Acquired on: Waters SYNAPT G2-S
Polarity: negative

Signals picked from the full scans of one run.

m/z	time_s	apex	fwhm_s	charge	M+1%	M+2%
351.015	278	2.4e3	25	-	-	-
271.060	278	1.5e3	29	-	-	-
465.191	278	8.0e2	5	-	-	-
461.199	278	7.2e2	6	-	-	-
434.207	278	3.3e2	6	-	-	-
479.100	278	2.8e2	8	-	-	-
301.000	278	2.8e2	21	-	-	-
359.168	278	2.6e2	6	-	-	-
384.055	278	2.4e2	5	-	-	-
285.169	279	1.0e3	5	-	-	-
179.070	279	5.6e2	4	-	-	-
421.158	279	2.9e2	26	-	-	-
229.143	279	2.7e2	17	-	-	-
419.094	280	2.4e3	6	1	22	-
219.138	280	2.4e3	5	-	-	-
291.089	280	6.0e2	15	-	-	-
332.116	280	5.0e2	11	-	-	-
393.081	280	4.7e2	4	-	-	-
286.165	280	4.7e2	7	-	-	-
335.145	280	4.6e2	5	-	-	-
419.130	280	4.2e2	5	-	-	-
121.066	280	3.2e2	5	-	-	-
283.117	280	2.9e2	14	-	-	-
563.170	281	3.6e3	5	1	29	-
514.228	281	2.9e3	8	1	22	-
165.091	281	5.8e2	5	-	-	-
245.138	281	5.3e2	9	-	-	-
352.017	281	4.1e2	27	-	-	-
207.066	281	3.6e2	6	-	-	-
349.184	281	3.5e2	6	-	-	-
243.101	282	2.9e3	4	1	20	-
282.133	282	2.1e3	6	-	-	-
199.096	282	2.0e3	5	-	-	-
247.057	282	1.9e3	4	1	18	-
329.098	282	1.4e3	5	-	-	-
433.204	282	9.6e2	7	-	-	-
137.097	282	8.4e2	5	-	-	-
217.122	282	7.2e2	5	-	-	-
391.067	282	5.3e2	6	-	-	-
181.086	282	5.2e2	5	-	-	-
228.078	282	4.9e2	4	-	-	-
386.994	282	4.4e2	6	-	-	-
135.045	282	4.3e2	4	-	-	-
283.132	282	2.9e2	6	-	-	-
387.199	283	4.6e3	4	-	-	-
361.147	283	4.3e3	4	-	-	-
389.142	283	1.4e3	8	1	21	-
184.097	283	1.2e3	4	-	-	-
201.112	283	5.7e2	10	-	-	-
236.091	283	5.7e2	47	-	-	-
432.219	283	4.0e2	5	-	-	-
417.111	283	3.5e2	6	-	-	-
431.223	283	3.0e2	14	-	-	-
383.167	284	1.7e3	7	-	-	-
363.162	284	1.6e3	4	1	25	-
238.107	284	6.1e2	6	-	-	-
375.164	284	3.9e2	15	-	-	-
244.154	284	3.4e2	4	-	-	-
392.075	284	3.1e2	8	-	-	-
169.123	284	2.7e2	5	-	-	-
198.113	285	2.9e3	5	-	-	-
265.143	285	1.1e3	7	-	-	-
279.132	285	5.5e2	4	-	-	-
256.154	285	4.6e2	8	-	-	-
337.032	285	2.7e2	9	-	-	-
333.128	285	2.5e2	10	-	-	-
385.183	286	2.6e3	7	1	23	-
361.183	286	1.5e3	9	-	-	-
447.125	286	1.3e3	7	1	23	-
271.153	286	7.0e2	20	-	-	-
475.083	288	1.0e3	9	-	-	-
343.082	288	6.6e2	6	-	-	-
253.143	288	6.1e2	10	-	-	-
426.160	288	3.9e2	9	-	-	-
453.170	288	3.8e2	8	-	-	-
393.149	288	3.6e2	8	-	-	-
146.960	288	3.5e2	11	-	-	-
347.168	289	3.3e3	5	-	-	-
377.192	289	2.2e3	6	1	20	-
359.113	289	1.3e3	6	-	-	-
253.016	289	5.4e2	30	-	-	-
405.207	289	5.0e2	6	-	-	-
461.104	289	4.3e2	7	-	-	-
556.138	289	3.3e2	6	-	-	-
255.159	289	3.3e2	13	-	-	-
186.112	290	3.2e3	5	1	13	-
321.152	290	1.3e3	9	-	-	-
473.138	290	4.9e2	4	-	-	-
508.215	290	3.6e2	24	-	-	-
254.098	290	3.3e2	4	-	-	-
301.146	290	3.2e2	8	-	-	-
350.997	290	3.0e2	12	-	-	-
284.147	291	7.7e2	6	-	-	-
347.204	291	7.3e2	7	-	-	-
509.153	291	6.5e2	6	-	-	-
421.150	291	5.0e2	10	-	-	-
525.118	291	4.0e2	6	-	-	-
393.161	291	3.7e2	5	-	-	-
315.178	291	3.5e2	10	-	-	-
332.058	291	3.4e2	5	-	-	-
